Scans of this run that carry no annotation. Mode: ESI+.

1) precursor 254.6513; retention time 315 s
93.0752 230
95.0851 184
139.0538 117
139.1112 127
144.1057 170
151.0690 117
172.0952 130
177.0894 214
178.0927 297
184.0974 230
185.0533 140
186.0964 117
191.0998 200
198.1130 321
199.1032 120
216.1282 504
223.0775 117
225.1346 999
234.1419 618
237.1421 117
246.1524 140
253.1137 137

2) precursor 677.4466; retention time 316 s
146.0993 80
150.9809 60
156.0819 82
175.9452 75
178.1003 62
184.0776 65
323.1417 72
337.1165 202
348.9681 65
361.1049 75
365.1252 164
373.0826 67
376.9134 85
518.3005 70
538.4842 135
538.5455 82
575.0671 67
619.6719 65
645.9222 82
673.9596 62
674.7183 75
677.4489 999

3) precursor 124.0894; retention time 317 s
79.0546 32
83.0573 34
102.9555 36
105.0336 32
119.0310 42
124.0870 999

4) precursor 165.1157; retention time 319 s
84.0475 201
84.9592 344
124.0869 999
125.9850 92
128.0256 201
143.9983 649
147.0921 178
162.0456 149
163.0292 144

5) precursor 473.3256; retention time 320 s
105.0352 78
129.0850 100
142.1238 75
202.0761 81
214.9837 103
228.9954 81
256.9465 100
283.0271 87
303.8684 75
333.9538 72
355.2155 87
395.1649 75
416.2275 112
426.3116 115
433.1694 81
439.1686 128
441.7802 97
457.2370 81
462.9275 106
471.0614 91
471.3068 256
473.3251 999

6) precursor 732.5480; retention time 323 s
115.0686 155
117.0899 473
175.1340 144
176.1347 203
177.0200 161
184.0735 305
219.0207 209
233.1740 150
242.0333 155
267.1103 174
287.9549 150
295.0980 191
321.8315 150
325.0781 144
325.1175 185
338.0989 174
371.1274 155
388.9711 161
433.2390 155
551.7259 150
589.9504 155
732.5479 999

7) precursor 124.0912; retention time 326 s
107.0472 962
107.0640 999
108.0602 740

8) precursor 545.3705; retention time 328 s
85.0260 66
104.1095 66
147.1144 45
159.9534 56
211.0399 81
228.9762 43
255.0564 43
300.8835 72
302.1195 72
328.2047 52
337.0910 54
427.7716 52
450.7762 43
458.9190 47
473.9402 54
482.9886 61
485.8146 63
491.3538 54
491.9642 68
503.3027 54
525.9675 54
545.3676 999

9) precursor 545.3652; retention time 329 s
194.9999 35
207.0147 39
329.3494 59
337.1056 75
338.1186 48
355.0111 42
361.1658 53
371.3044 39
397.2063 53
399.0223 39
410.0013 43
415.8674 37
437.0257 64
474.9566 39
475.1930 39
477.2404 35
485.7542 42
498.5367 39
499.0519 42
504.3045 35
543.1844 35
545.3636 999

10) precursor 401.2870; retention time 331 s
95.0867 45
124.0080 39
137.0599 35
145.0510 36
160.9301 35
191.9596 36
203.9948 40
215.9250 35
259.1070 37
311.1170 39
334.0963 37
341.0103 35
374.0734 43
376.9932 42
377.9913 33
378.9745 50
382.6598 40
383.3386 68
384.3250 66
399.2021 89
399.3129 140
401.2859 999

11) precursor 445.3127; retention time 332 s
79.0560 58
122.0226 55
160.1161 58
169.0878 70
177.1148 58
197.0436 63
209.1429 55
276.2627 63
282.2835 58
299.1568 48
301.2595 48
309.1588 65
314.9759 53
333.0943 63
358.9671 75
377.1764 92
385.0911 51
401.9912 72
423.9968 80
443.2080 51
443.3471 123
445.3145 999

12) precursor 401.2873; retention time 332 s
84.0774 30
130.0263 24
134.0601 28
156.1478 27
179.0019 30
213.0959 30
220.0481 28
233.0325 40
248.0788 25
296.1532 34
305.0750 25
315.0583 28
347.0710 25
358.9464 31
359.9884 51
375.9693 34
377.0034 37
379.0164 36
381.4627 41
399.0685 32
399.3096 146
401.2892 999

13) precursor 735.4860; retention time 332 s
160.9240 75
179.0184 72
184.0716 65
211.2478 103
243.1514 99
250.2285 96
276.0483 96
319.9203 75
320.8731 86
337.1032 120
401.0347 89
421.1958 65
422.9415 96
472.4535 103
522.9754 65
639.3044 65
642.3422 72
683.0506 65
690.0128 110
691.0362 75
731.5349 65
735.4880 999

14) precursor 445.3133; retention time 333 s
123.0804 78
135.1193 104
154.1140 91
175.0220 78
177.0128 91
197.1296 88
228.0445 98
235.0907 101
247.1602 85
278.9835 146
282.2762 88
287.9959 81
366.3203 94
395.0246 78
410.3191 127
421.1683 111
428.3356 107
430.3217 78
443.1051 78
443.2154 133
443.3402 104
445.3115 999

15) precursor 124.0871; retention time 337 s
123.0443 32
123.0919 100
124.0359 32
124.0614 63
124.0871 999

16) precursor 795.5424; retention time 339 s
120.0796 23
122.0974 18
142.9411 19
165.1620 17
184.9899 18
233.1739 23
251.1863 20
258.0154 16
337.1156 16
386.0991 20
502.2828 18
536.5288 19
594.2397 19
609.1097 17
708.1161 27
728.4672 17
782.6636 17
791.4655 20
791.5911 35
792.5971 20
793.0804 18
795.5415 999

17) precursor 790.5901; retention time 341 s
85.0305 194
99.0716 186
103.0693 179
117.0910 350
131.0697 209
168.0381 559
175.1517 209
184.0695 343
233.1697 186
252.0243 209
261.0142 209
317.3026 276
332.8214 194
482.0631 216
484.2663 224
505.7583 239
590.0417 201
603.4330 209
641.0347 201
679.0178 186
686.1404 194
790.5840 999

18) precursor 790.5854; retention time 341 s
132.0062 214
149.0036 250
168.0385 685
175.1420 193
178.0359 178
179.0347 228
194.9194 185
213.0327 164
216.9781 214
270.0710 164
302.1593 164
393.2023 185
522.8217 342
658.1329 171
665.8489 250
718.9184 164
755.4666 185
759.0165 185
773.5662 321
774.5775 200
788.2180 207
790.5829 999

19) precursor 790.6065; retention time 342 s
95.0138 701
152.0087 616
168.0361 574
184.0714 553
215.1522 531
233.1806 999
271.8146 808
293.9913 829
349.3890 850
388.6584 744
447.2618 638
535.3210 744
581.3264 616
604.4993 553
699.1074 786
706.6071 574
709.0257 553
723.0377 553
724.5887 786
773.5682 723
774.5721 659
787.3094 616

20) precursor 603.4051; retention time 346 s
97.1013 77
141.0723 116
149.1345 70
197.9783 70
210.8979 95
249.2513 80
254.1444 95
260.9278 70
287.0029 98
287.0786 86
303.1696 74
335.0695 70
341.2981 221
342.2822 74
448.8857 83
519.4870 95
546.3102 70
551.1240 162
559.9730 89
562.2911 74
587.0203 74
603.4081 999

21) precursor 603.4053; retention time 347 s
87.0434 38
128.0707 37
212.8877 47
224.0931 38
227.1216 45
337.1152 67
341.3064 268
347.9863 41
409.8935 41
447.2906 38
467.0903 38
485.2680 56
486.6580 53
486.9176 44
503.0138 40
528.3578 45
558.1137 38
561.3361 40
562.5190 38
583.3589 42
596.0637 47
603.4085 999

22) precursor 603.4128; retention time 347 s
124.0185 46
207.9841 46
211.0959 50
240.0062 55
281.8816 46
287.0487 46
301.0324 62
317.0619 53
341.2242 62
341.3027 149
342.3040 58
403.1323 50
420.9233 46
427.2890 53
456.2910 48
561.3752 113
562.8625 53
566.3257 46
583.3425 60
584.3204 51
587.6400 51
603.4081 999

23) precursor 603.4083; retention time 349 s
95.0841 77
155.0072 98
160.0031 86
193.0424 61
217.1178 120
260.1104 65
288.0930 80
301.1277 61
335.0596 101
337.1034 129
341.3057 397
342.3066 95
419.9043 74
425.0634 77
462.2321 71
483.0821 74
507.1109 65
508.2118 86
544.0552 111
546.3155 65
556.1945 80
603.4055 999

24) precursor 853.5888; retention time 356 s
143.1182 33
148.9342 33
155.0744 28
184.0759 55
188.0926 26
228.9623 30
320.2439 26
339.0015 30
345.2365 26
352.0009 28
421.2292 35
503.9832 26
529.1735 32
547.1246 41
606.2997 28
618.3362 33
674.0068 37
679.3842 30
717.0460 30
796.0559 27
849.6030 48
853.5878 999

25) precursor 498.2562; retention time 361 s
86.0931 31
124.9965 51
126.0023 16
133.0644 14
137.0229 14
140.0672 13
167.9789 19
184.0735 999
185.0094 13
185.0471 22
185.0773 54
195.0255 13
226.9610 21
313.2899 21
387.0169 13
414.0912 15
437.2080 14
438.2105 28
495.3133 15
496.3400 225
496.4938 17
498.2625 103

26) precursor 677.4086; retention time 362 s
155.1874 51
182.7931 51
184.2032 51
207.2074 49
210.1143 75
222.1389 61
337.1075 235
365.1352 278
366.1310 71
421.2277 55
536.5057 57
537.5055 128
538.4702 53
538.5208 223
539.5251 95
540.5399 51
578.8821 51
631.4016 109
634.0383 55
634.9899 53
674.9199 73
677.4073 999

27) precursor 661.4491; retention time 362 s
136.0615 80
197.0822 110
204.0889 90
216.0336 97
267.1705 104
339.1103 80
376.2465 90
393.4448 110
419.1984 107
437.2039 97
476.2966 127
498.2628 80
518.2989 80
522.5244 254
523.3079 87
523.4880 110
528.2631 80
558.1646 97
587.6298 100
619.0524 94
619.3882 164
661.4501 999

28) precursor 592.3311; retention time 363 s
174.0712 66
178.0852 64
180.1066 253
181.0985 84
200.0137 62
231.1708 68
242.2910 71
258.1342 84
265.1377 62
299.0667 80
299.1330 105
301.1554 999
302.1625 91
303.1709 410
304.1638 89
343.1687 201
344.1725 224
449.2092 82
466.2491 89
493.1967 66
501.2951 75
571.8759 73

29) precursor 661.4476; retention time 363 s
125.1311 55
143.0890 86
157.1248 70
183.0224 65
239.0245 63
282.9392 73
297.1272 78
299.2652 60
345.0254 73
381.1273 70
423.2135 68
498.2577 112
522.5201 170
557.0165 65
576.6556 60
585.2087 76
612.0092 60
632.1716 63
658.0712 63
658.2963 65
658.3846 73
661.4508 999

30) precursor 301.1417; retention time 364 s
109.1025 44
137.0932 39
154.9374 52
177.1636 39
183.1012 45
185.0890 45
245.0775 52
245.2311 58
249.1745 56
250.1167 40
254.2849 52
257.1555 64
264.2664 61
266.2569 48
271.2889 44
282.2879 71
290.0746 47
295.1686 40
295.3494 45
298.9104 52
299.1967 50
301.1398 999

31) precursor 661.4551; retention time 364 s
89.0594 97
117.0812 73
188.0832 85
210.9723 79
242.2467 104
261.0615 67
287.0959 85
301.0685 73
301.1603 79
337.1046 104
499.2693 79
518.4988 91
522.5270 259
523.4626 222
523.5255 91
525.5215 79
559.0653 76
578.7838 76
617.3060 94
620.3983 67
638.0223 73
661.4549 999

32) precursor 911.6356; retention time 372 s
177.0564 79
204.1082 79
251.1826 63
331.2046 61
335.9080 59
351.1255 56
424.2072 101
425.2385 67
455.3262 61
485.0465 54
490.0299 67
505.3326 61
518.3361 130
566.1709 65
570.2996 74
578.2828 54
602.2789 54
851.0652 63
907.6912 61
908.6727 115
910.1322 72
911.6306 999

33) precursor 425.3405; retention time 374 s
127.0752 285
144.1006 457
177.1259 371
180.9876 314
181.0262 357
181.0857 342
199.0969 599
199.1431 428
221.1912 300
232.0918 342
245.9402 357
292.3126 428
304.1783 357
311.1314 314
325.2386 357
333.2047 314
340.8382 642
355.2719 300
423.0071 357
423.2339 471
423.3422 999
425.3442 942

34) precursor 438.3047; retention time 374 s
104.0463 63
142.0272 81
145.0673 61
169.9893 59
179.0666 56
216.9235 59
243.2151 86
261.0928 63
266.2802 282
283.1116 63
284.2834 63
284.3139 106
291.1677 68
299.2617 63
365.2501 79
419.8297 61
420.2849 120
429.8007 70
430.8074 59
435.2101 61
436.2816 59
438.3014 999

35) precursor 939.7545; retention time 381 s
321.2100 83
322.2146 19
339.2212 401
340.2265 104
345.2390 158
357.2319 421
358.2340 87
359.2349 12
375.2417 184
376.2449 42
639.4888 999
640.4927 338
641.4896 78
642.4755 16
643.4832 15
645.5128 21

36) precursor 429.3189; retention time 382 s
109.0956 62
150.0631 57
211.0080 76
226.9628 103
242.9901 74
243.1790 67
256.0928 55
301.0882 79
303.1714 62
348.9034 72
357.2345 53
357.2798 67
359.1549 60
376.2408 57
377.2123 48
379.1962 62
406.8731 72
408.0232 60
426.3544 117
427.2888 55
427.3584 105
429.3154 999

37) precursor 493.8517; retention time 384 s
82.9020 38
84.9368 35
104.1061 286
124.9988 66
126.0084 38
133.0369 35
155.0129 45
175.1360 61
182.1754 31
184.0736 999
185.0760 37
186.1247 54
229.0523 37
233.1737 34
244.1577 32
258.1156 42
298.8700 47
313.2758 66
345.2376 35
353.3039 76
419.2612 53
478.3358 114

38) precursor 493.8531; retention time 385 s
81.0734 57
88.9794 49
95.0829 63
104.1098 116
118.0939 39
125.0018 119
135.1199 53
166.0643 38
175.1293 39
184.0732 999
186.1226 47
187.1323 46
256.7281 59
273.2210 61
291.2201 44
339.0915 46
353.3110 63
419.0648 43
437.1911 51
447.2362 38
478.3259 84
491.2866 55

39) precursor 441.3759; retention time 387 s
95.0881 363
105.0718 261
107.0903 352
111.0831 295
121.1034 267
123.1171 346
135.1170 318
149.1343 255
163.1453 460
175.1483 295
193.1585 238
195.1744 272
201.1582 267
218.1996 244
221.1854 233
230.2032 278
265.9773 244
267.2879 465
275.2424 290
423.3608 999
424.3652 255
439.3021 738

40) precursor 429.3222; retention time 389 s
81.0679 53
85.0264 48
87.0319 53
120.0799 62
123.1186 64
125.0585 51
158.9681 58
167.1377 60
190.1477 53
213.1113 64
339.1338 48
357.2255 60
367.0996 62
371.1973 51
375.2549 51
392.1084 60
426.3484 78
427.1472 76
427.2276 74
427.2743 64
427.3689 157
429.3213 999

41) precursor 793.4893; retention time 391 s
167.9107 53
184.0730 83
245.1489 57
255.0584 61
264.9420 51
318.8926 55
322.8435 55
337.0742 63
355.1607 65
355.2654 67
487.3142 57
536.5547 69
539.5173 75
567.8232 53
608.8574 63
659.9584 67
747.4966 99
748.4927 81
788.6002 75
790.5436 122
790.6000 57
793.4966 999

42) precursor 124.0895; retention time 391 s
80.0210 23
84.0444 30
107.0612 38
124.0874 999

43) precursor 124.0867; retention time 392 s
83.0622 21
124.0874 999

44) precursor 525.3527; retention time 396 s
88.0362 80
117.0955 200
125.0013 85
131.0689 82
155.0105 103
176.1411 115
177.1176 150
184.0699 195
186.1232 195
268.1534 88
341.3015 298
342.3065 80
421.2721 103
443.1324 91
454.9905 103
504.7762 97
506.2982 82
508.3099 136
509.4039 103
522.3539 162
523.3552 286
525.3555 999

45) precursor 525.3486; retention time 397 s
85.1006 101
99.0407 81
104.1051 77
117.0921 109
161.0936 63
173.0191 79
177.0473 65
184.0746 138
185.0777 55
186.1257 146
215.1446 55
273.1970 55
337.1077 59
339.2907 118
341.3046 105
480.3747 71
509.4153 93
522.3521 77
522.8547 59
523.2255 67
523.3502 118
525.3528 999

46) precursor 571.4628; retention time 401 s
89.0581 226
133.0879 460
158.9636 90
177.0927 90
177.1127 166
178.1196 107
195.1242 123
198.1008 103
271.2583 87
283.1849 107
313.2710 153
362.1419 97
371.1678 127
371.2330 999
372.2216 150
381.2362 90
415.3219 107
483.2593 120
511.3039 206
539.5156 100
553.4348 100
571.4673 373

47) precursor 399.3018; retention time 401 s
85.0284 999
126.8652 405
137.0608 666
169.0301 595
181.1876 405
197.0798 428
227.1507 713
248.1467 713
264.2736 642
271.0436 571
283.2575 452
317.2063 619
327.9367 571
344.1661 405
363.2173 927
368.9913 713
388.2562 500
397.1558 738

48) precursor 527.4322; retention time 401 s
88.0426 112
89.0617 206
106.0492 109
133.0888 670
145.0632 112
162.9436 105
183.1943 101
184.0756 483
239.1542 225
273.1510 97
289.0975 97
327.2025 999
337.1040 146
341.3075 296
353.2567 131
365.3096 105
378.2579 131
417.9003 120
421.2647 153
509.4034 397
525.3520 730
525.8548 498

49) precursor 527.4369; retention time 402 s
87.0475 129
89.0617 240
133.0858 551
177.0899 151
184.0725 813
200.9283 160
327.2015 999
341.3037 351
354.3028 191
407.2202 155
422.2750 186
458.2378 173
486.0526 169
505.3165 155
510.4079 373
511.3685 133
524.3715 386
525.2275 182
525.2874 164
525.3553 528
525.8557 271
527.4372 173

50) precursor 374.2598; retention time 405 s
93.0671 77
95.0855 138
109.1011 69
123.1187 110
135.1200 155
150.1431 88
165.1610 97
166.0306 99
195.1206 160
197.1340 75
223.0506 80
245.2240 130
246.2332 218
263.2335 279
264.2342 75
321.2308 72
329.0235 80
337.2130 268
337.2805 146
357.3184 72
372.3104 102
374.2591 999

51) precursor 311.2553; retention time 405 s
80.9485 62
81.0699 97
185.0450 97
205.8933 101
210.1178 55
225.0694 87
236.0312 76
239.2435 76
268.2706 83
268.3033 83
271.3078 108
281.9725 121
283.1586 94
295.2147 59
309.0671 62
309.1303 59
309.1937 135
309.2499 66
309.3232 59
311.2538 999

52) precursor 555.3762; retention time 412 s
107.9706 156
117.0960 169
126.0643 175
133.0857 156
137.1389 234
142.0266 175
155.0848 156
215.1439 227
216.9336 227
242.9013 156
244.1578 162
262.9165 182
280.1142 156
303.1903 188
307.1085 188
325.8596 246
365.1054 188
429.3001 169
437.2066 162
540.3932 182
553.2884 337
555.3799 999

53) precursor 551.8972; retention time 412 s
117.0932 659
119.0850 681
130.0674 500
154.0929 568
175.1226 613
184.0709 931
186.1327 545
215.1384 636
229.0307 545
231.0654 568
279.1877 500
298.7519 704
337.1103 863
400.7364 636
403.2997 704
419.1790 636
461.2617 659
476.7590 568
531.0373 613
540.8975 568
543.9017 999
547.8888 636

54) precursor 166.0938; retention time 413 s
80.9465 58
84.0577 87
84.9637 98
108.9766 94
124.0888 999
125.0864 130
125.9863 119
148.0509 101

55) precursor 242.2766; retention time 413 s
87.9743 999
99.1130 832
119.0841 555
125.0790 500
126.0314 999
132.9607 472
139.1094 805
149.9889 444
197.1016 749
201.1619 777
224.0602 472
238.0289 916

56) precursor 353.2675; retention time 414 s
80.9485 61
99.0635 103
139.1097 64
149.0954 67
154.0188 91
165.0882 128
174.1273 73
184.0765 85
222.8803 70
230.1403 79
251.1743 67
264.2684 167
266.1412 76
285.0767 79
285.2579 55
300.1945 88
303.1838 106
331.2983 91
332.3241 61
335.3083 164
351.2819 140
353.2679 999

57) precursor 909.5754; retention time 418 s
87.0451 143
251.1228 74
255.0797 80
277.9996 82
291.8680 58
299.1997 77
337.1139 66
353.0627 66
475.0800 58
515.3253 77
590.0155 66
605.5441 91
645.3154 66
729.9025 74
767.6470 69
850.3033 60
856.5361 71
863.5707 118
864.6063 102
905.6200 99
906.6328 110
909.5804 999

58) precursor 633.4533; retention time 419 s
138.0610 52
198.8653 45
226.9491 45
253.1104 50
291.0676 43
297.1071 63
307.1181 59
325.0194 54
337.1078 47
337.1317 81
397.2032 59
494.4793 88
519.2914 45
520.1898 47
581.3742 54
585.1491 54
585.3876 54
587.3122 47
595.5118 45
631.3442 77
631.4037 43
633.4561 999

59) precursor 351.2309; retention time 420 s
85.1026 59
105.0357 57
119.0939 59
121.1016 44
123.1170 44
184.0735 77
189.1139 43
228.1601 67
239.2413 74
264.2691 57
291.1297 54
295.2022 66
313.2725 43
331.1801 57
331.2118 113
331.2977 77
332.2422 51
332.2908 72
349.1210 46
349.1584 48
349.2296 57
351.2304 999

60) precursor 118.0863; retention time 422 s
74.9013 34
118.0868 999

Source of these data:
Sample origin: Homo sapiens
Instrument: impact
Preparation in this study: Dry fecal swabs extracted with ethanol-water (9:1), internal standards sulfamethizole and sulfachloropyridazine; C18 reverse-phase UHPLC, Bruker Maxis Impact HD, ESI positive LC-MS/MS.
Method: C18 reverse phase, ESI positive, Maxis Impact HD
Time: day 2
Clinical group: healthy
Material: feces
Extract: ethanol-water (9:1)
Dataset: Malawi Legume Study
